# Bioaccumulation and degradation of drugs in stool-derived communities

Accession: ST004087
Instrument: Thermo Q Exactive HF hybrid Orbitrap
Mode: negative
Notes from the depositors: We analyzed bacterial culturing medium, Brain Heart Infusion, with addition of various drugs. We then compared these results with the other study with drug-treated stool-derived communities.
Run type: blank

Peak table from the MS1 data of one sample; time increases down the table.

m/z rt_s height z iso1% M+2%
345.0177 103 2.6e4 - - -
126.0301 103 2.4e4 - - -
175.0607 103 2.4e4 - - -
395.0155 103 2.3e4 - - -
362.8756 103 8.8e4 - - -
202.9974 103 5.1e4 - - -
196.9208 103 4.1e4 - - -
334.9972 103 3.7e4 - - -
329.0059 103 3.4e4 - - -
200.9495 103 3.2e4 - - -
299.0323 103 3.2e4 - - -
341.0253 103 2.5e4 - - -
137.0237 103 6.9e4 - - -
252.9805 103 6.3e4 - - -
307.8560 103 5.6e4 - - -
321.8721 103 2.6e4 - - -
421.0128 103 2.4e4 - - -
451.0224 103 2.2e4 - - -
109.0287 103 2.6e4 - - -
189.9311 104 1.7e5 - - -
136.9090 104 1.7e5 - - -
312.0950 104 5.6e4 - - -
337.8611 104 3.3e4 - - -
107.0120 104 2.7e4 - - -
167.0154 104 2.2e4 - - -
207.9183 104 2.5e5 - - -
334.8635 104 4.7e4 - - -
407.0162 104 2.6e4 - - -
218.9883 104 2.3e4 - - -
187.9283 104 3.1e4 - - -
244.9855 104 2.7e4 - - -
294.8306 104 2.3e4 - - -
105.0164 105 5.1e4 - - -
143.0706 105 3.3e4 - - -
108.0446 105 3.1e4 - - -
298.9181 105 2.8e4 - - -
133.9910 105 2.4e4 - - -
301.0483 105 2.4e4 - - -
199.0020 105 2.3e4 - - -
174.0483 105 1.0e5 - - -
134.0135 105 4.2e4 - - -
137.9905 105 3.8e4 - - -
243.0064 105 3.3e4 - - -
309.0197 105 3.0e4 - - -
187.0019 105 2.9e4 - - -
433.0478 105 2.7e4 - - -
281.0053 105 2.7e4 - - -
425.0250 105 2.6e4 - - -
437.0238 105 2.5e4 - - -
423.0288 105 2.5e4 - - -
333.0010 105 2.2e4 - - -
486.7664 105 5.9e4 - - -
317.0231 105 3.4e4 - - -
364.8725 105 3.0e4 - - -
463.0225 105 2.9e4 - - -
377.0243 105 2.5e4 - - -
325.0306 105 2.5e4 - - -
449.0433 105 2.2e4 - - -
495.0288 105 2.1e4 - - -
318.9757 106 9.5e4 - - -
148.9181 106 5.3e4 - - -
308.8638 106 4.1e4 - - -
115.0696 106 3.8e4 - - -
106.0402 106 2.8e4 - - -
221.9026 106 2.7e4 - - -
295.0210 106 2.7e4 - - -
74.0238 106 3.0e4 - - -
190.8791 106 5.8e4 - - -
238.9125 106 5.7e4 - - -
109.0098 106 5.4e4 - - -
454.8289 106 3.8e4 - - -
234.1578 106 2.9e4 - - -
156.0295 106 2.8e4 - - -
313.0117 106 2.8e4 - - -
139.9862 106 2.7e4 - - -
246.9553 106 2.5e4 - - -
186.1131 106 2.4e4 - - -
335.8912 106 1.1e5 - - -
163.9281 106 8.5e4 - - -
142.9782 106 6.2e4 - - -
212.9156 106 4.7e4 - - -
242.9071 106 4.2e4 - - -
244.9596 106 2.9e4 - - -
433.0125 107 2.8e4 - - -
240.9251 107 4.9e4 - - -
192.9324 107 4.4e4 - - -
383.0345 107 3.4e4 - - -
256.9205 107 2.9e4 - - -
419.0162 107 2.4e4 - - -
363.8761 107 2.4e4 - - -
375.0280 107 2.4e4 - - -
287.0137 107 3.3e4 - - -
198.9539 107 3.2e4 - - -
235.0197 107 2.9e4 - - -
391.0229 107 2.8e4 - - -
357.8260 107 2.5e4 - - -
409.0502 107 2.3e4 - - -
338.8593 107 5.1e4 - - -
271.0015 107 3.0e4 - - -
98.9059 107 3.0e4 - - -
265.0306 107 2.9e4 - - -
123.9012 107 2.4e4 - - -
137.9859 108 4.3e4 - - -
347.0162 108 2.9e4 - - -
264.9917 108 2.7e4 - - -
104.0200 108 2.7e4 - - -
341.8359 108 4.6e4 - - -
61.9963 108 3.4e4 - - -
267.8743 108 2.5e4 - - -
409.0137 108 2.3e4 - - -
210.8836 108 2.3e4 - - -
338.8403 108 4.3e4 - - -
377.0439 108 3.3e4 - - -
421.0123 108 3.1e4 - - -
124.9542 108 2.9e4 - - -
297.0176 108 2.5e4 - - -
85.0035 109 2.7e4 - - -
367.0216 109 2.3e4 - - -
169.0864 109 2.2e4 - - -
203.1595 109 1.8e5 - - -
349.8672 109 7.7e4 - - -
238.9149 109 4.1e4 - - -
88.0079 109 2.8e4 - - -
157.0500 109 2.7e4 - - -
293.0249 109 2.5e4 - - -
437.0237 109 2.5e4 - - -
118.0402 109 2.3e4 - - -
351.0449 109 2.1e4 - - -
120.9899 109 2.1e4 - - -
194.9239 109 6.2e4 - - -
145.0863 109 3.2e4 - - -
477.0378 109 2.6e4 - - -
316.8744 109 2.6e4 - - -
387.8424 110 7.4e4 - - -
103.9194 110 5.1e4 - - -
285.1261 110 5.0e4 - - -
224.9085 110 4.9e4 - - -
132.0295 110 4.8e4 - - -
261.0182 110 2.8e4 - - -
185.0064 110 2.3e4 - - -
331.0026 110 2.3e4 - - -
113.0061 110 2.1e5 - - -
187.0607 110 7.8e4 - - -
190.9773 110 5.4e4 - - -
146.9703 110 4.1e4 - - -
61.0093 110 3.4e4 - - -
367.0035 110 3.3e4 - - -
238.9948 110 2.4e4 - - -
109.0286 110 2.4e4 - - -
363.0095 110 2.3e4 - - -
384.8459 110 7.2e4 - - -
190.8820 110 3.7e4 - - -
301.0483 110 3.3e4 - - -
307.0198 110 2.9e4 - - -
367.0399 110 2.9e4 - - -
74.0238 110 2.5e4 - - -
502.7610 110 4.1e4 - - -
173.1039 110 3.9e4 - - -
155.0119 110 3.5e4 - - -
240.8706 110 2.8e4 - - -
347.0165 110 2.8e4 - - -
146.0245 110 2.6e4 - - -
408.8231 111 1.1e5 - - -
388.8416 111 9.5e4 - - -
358.8464 111 5.7e4 - - -
488.7660 111 3.0e4 - - -
264.9918 111 2.7e4 - - -
312.0951 111 2.7e4 - - -
250.9414 111 2.7e4 - - -
148.9421 111 2.6e4 - - -
260.9704 111 6.1e4 - - -
112.9915 111 5.5e4 - - -
335.8619 111 3.2e4 - - -
265.1481 111 2.2e4 - - -
353.8489 111 2.1e4 - - -
294.8308 112 2.4e4 - - -
391.0227 112 2.4e4 - - -
234.1579 112 2.8e4 - - -
248.9217 112 2.8e4 - - -
411.0290 112 2.6e4 - - -
130.9566 112 2.4e4 - - -
151.0506 112 2.2e4 - - -
141.9849 112 2.2e4 - - -
112.9630 113 2.0e5 - - -
99.0443 113 3.7e4 - - -
221.9026 113 3.3e4 - - -
112.0032 113 3.0e4 - - -
183.0070 113 2.6e4 - - -
188.9839 113 2.5e4 - - -
130.0604 113 2.4e4 - - -
379.0225 113 2.4e4 - - -
385.8447 113 5.9e4 - - -
164.0159 113 3.6e4 - - -
190.9739 113 3.3e4 - - -
364.8723 113 3.1e4 - - -
186.0767 113 2.5e4 - - -
333.0369 113 2.2e4 - - -
403.8315 113 3.8e4 - - -
367.0397 113 3.4e4 - - -
281.0054 113 2.5e4 - - -
447.0277 113 2.5e4 - - -
207.1387 113 2.8e4 - - -
256.9205 113 2.6e4 - - -
401.0420 113 2.4e4 - - -
157.0500 113 2.3e4 - - -
102.9327 113 2.2e4 - - -
404.8462 114 3.4e4 - - -
88.9871 114 3.2e4 - - -
196.0223 114 2.7e4 - - -
250.8841 114 2.7e4 - - -
227.1034 114 2.6e4 - - -
349.0302 114 2.5e4 - - -
390.8374 114 3.9e4 - - -
327.8591 114 2.7e4 - - -
145.0135 114 2.3e4 - - -
157.0111 114 4.3e4 - - -
210.9995 114 3.9e4 - - -
347.0337 114 3.7e4 - - -
123.9013 114 2.9e4 - - -
435.0281 114 2.6e4 - - -
159.0293 114 2.3e4 - - -
451.0224 114 2.1e4 - - -
385.8737 114 9.3e4 - - -
241.9104 114 4.9e4 - - -
94.0290 114 4.1e4 - - -
238.9150 114 3.6e4 - - -
334.9973 114 2.8e4 - - -
241.0720 114 2.4e4 - - -
377.0243 114 2.4e4 - - -
192.9282 115 1.2e5 - - -
115.0028 115 3.2e4 - - -
297.0367 115 2.7e4 - - -
119.0242 115 2.7e4 - - -
89.9248 115 2.6e4 - - -
294.8306 115 2.5e4 - - -
190.0505 115 2.4e4 - - -
145.0078 115 2.4e4 - - -
451.0396 115 2.2e4 - - -
127.0141 115 2.2e4 - - -
361.0124 115 2.2e4 - - -
127.0505 115 2.2e4 - - -
311.1035 115 6.0e4 - - -
433.0483 115 2.4e4 - - -
127.0029 115 2.3e4 - - -
121.0286 115 1.9e5 - - -
151.0254 115 2.3e4 - - -
337.8615 115 2.3e4 - - -
279.8568 115 2.2e4 - - -
177.0624 116 1.7e5 - - -
167.0336 116 3.9e4 - - -
245.0502 116 3.7e4 - - -
260.1061 116 3.3e4 - - -
240.8707 116 2.4e4 - - -
248.0800 116 1.3e5 - - -
555.2207 116 4.8e4 - - -
98.9059 116 3.5e4 - - -
303.0077 116 3.3e4 - - -
146.9067 116 3.1e4 - - -
212.9105 116 2.9e4 - - -
196.0223 116 2.8e4 - - -
399.0276 116 2.5e4 - - -
319.2313 116 2.3e4 - - -
497.1675 116 9.4e4 - - -
143.0343 116 3.3e4 - - -
126.0189 116 3.2e4 - - -
233.9358 116 2.8e4 - - -
125.0348 116 2.5e4 - - -
351.0451 116 2.4e4 - - -
397.0135 117 2.5e4 - - -
296.9990 117 2.3e4 - - -
234.1578 117 2.2e4 - - -
437.0242 117 2.2e4 - - -
121.0287 117 2.2e5 - - -
190.9744 117 4.3e4 - - -
419.0328 117 3.5e4 - - -
154.9954 117 2.3e4 - - -
118.9254 117 2.1e4 - - -
141.0298 117 3.0e4 - - -
429.0368 117 2.9e4 - - -
337.0128 117 2.7e4 - - -
188.9413 117 2.6e4 - - -
295.0208 117 2.5e4 - - -
401.0255 117 2.3e4 - - -
226.9783 118 2.2e5 - - -
137.0236 118 6.8e4 - - -
256.9206 118 2.6e4 - - -
269.0420 118 2.6e4 - - -
244.9854 118 2.6e4 - - -
391.0232 118 2.5e4 - - -
72.9922 118 9.4e4 - - -
339.8384 118 8.1e4 - - -
208.9732 118 4.6e4 - - -
286.9508 118 4.4e4 - - -
342.8355 118 2.9e4 - - -
319.2312 118 2.8e4 - - -
198.9539 118 2.5e4 - - -
101.9329 118 2.1e4 - - -
100.0031 118 8.2e4 - - -
401.0421 118 2.9e4 - - -
124.9832 118 2.4e4 - - -
165.0219 118 1.3e5 - - -
175.9807 118 1.1e5 - - -
285.0309 118 8.6e4 - - -
153.8993 118 4.2e4 - - -
235.9084 118 3.4e4 - - -
269.0218 118 3.2e4 - - -
289.8853 118 2.9e4 - - -
98.9710 118 2.3e4 - - -
189.0400 119 6.3e4 - - -
403.8314 119 3.1e4 - - -
145.0863 119 2.6e4 - - -
302.9909 119 2.4e4 - - -
89.9248 119 2.3e4 - - -
168.8748 119 2.3e4 - - -
122.9747 119 3.7e4 - - -
199.0020 119 3.4e4 - - -
200.0924 119 3.1e4 - - -
365.0075 119 2.3e4 - - -
159.0850 119 2.2e4 - - -
447.0276 119 2.8e4 - - -
409.0308 119 2.7e4 - - -
92.0245 119 2.4e4 - - -
234.0341 119 4.2e4 - - -
104.0246 119 2.9e4 - - -
454.8288 119 2.5e4 - - -
181.0113 119 2.3e4 - - -
151.0006 119 2.3e4 - - -
113.0068 120 2.0e5 - - -
197.8894 120 1.4e5 - - -
112.9895 120 6.5e4 - - -
254.9897 120 3.7e4 - - -
265.0108 120 2.8e4 - - -
234.1578 120 2.5e4 - - -
417.0368 120 2.4e4 - - -
332.8043 120 4.2e4 - - -
271.0013 120 3.2e4 - - -
283.0022 120 3.0e4 - - -
248.9218 120 2.8e4 - - -
210.9995 120 2.7e4 - - -
351.0286 120 2.7e4 - - -
445.0314 120 2.7e4 - - -
279.8567 120 2.6e4 - - -
289.9366 120 2.4e4 - - -
157.0500 120 2.3e4 - - -
124.9542 120 2.8e4 - - -
193.0088 120 2.8e4 - - -
297.1530 120 2.4e4 - - -
194.9050 120 8.3e4 - - -
326.8300 120 4.7e4 - - -
317.0429 120 3.0e4 - - -
164.0347 121 3.6e4 - - -
240.8706 121 3.5e4 - - -
431.0159 121 2.6e4 - - -
118.9252 121 2.5e4 - - -
151.0506 121 2.2e4 - - -
264.9473 121 5.4e4 - - -
285.0310 122 8.1e4 - - -
140.0345 122 3.5e4 - - -
193.0994 122 3.4e4 - - -
109.0286 122 3.1e4 - - -
351.0448 122 2.5e4 - - -
335.0145 122 2.5e4 - - -
373.0110 122 3.8e4 - - -
285.0170 122 3.4e4 - - -
315.0102 122 3.1e4 - - -
377.8130 122 2.9e4 - - -
192.0226 122 2.8e4 - - -
373.0322 122 2.3e4 - - -
190.9784 122 3.7e4 - - -
118.0402 122 2.7e4 - - -
279.0086 122 2.6e4 - - -
374.8169 122 2.2e4 - - -
265.0305 122 2.2e4 - - -
125.0047 123 4.4e4 - - -
311.0153 123 3.3e4 - - -
401.0420 123 2.9e4 - - -
109.0399 123 2.9e4 - - -
115.0028 123 2.6e4 - - -
369.0192 123 2.5e4 - - -
164.0159 123 2.3e4 - - -
190.8786 123 4.4e4 - - -
260.9163 123 4.2e4 - - -
385.1726 123 4.1e4 - - -
377.0440 123 2.6e4 - - -
451.0397 123 2.4e4 - - -
168.9803 123 2.4e4 - - -
399.0097 123 2.3e4 - - -
308.8639 123 3.2e4 - - -
263.0145 123 2.7e4 - - -
61.9788 123 3.2e4 - - -
267.8743 123 3.0e4 - - -
401.0252 123 2.7e4 - - -
154.0140 123 2.5e4 - - -
188.9412 123 2.5e4 - - -
313.0118 123 2.4e4 - - -
356.9994 123 2.3e4 - - -
371.1567 124 5.2e4 - - -
239.0664 124 3.7e4 - - -
454.8291 124 2.3e4 - - -
196.8940 124 6.6e4 - - -
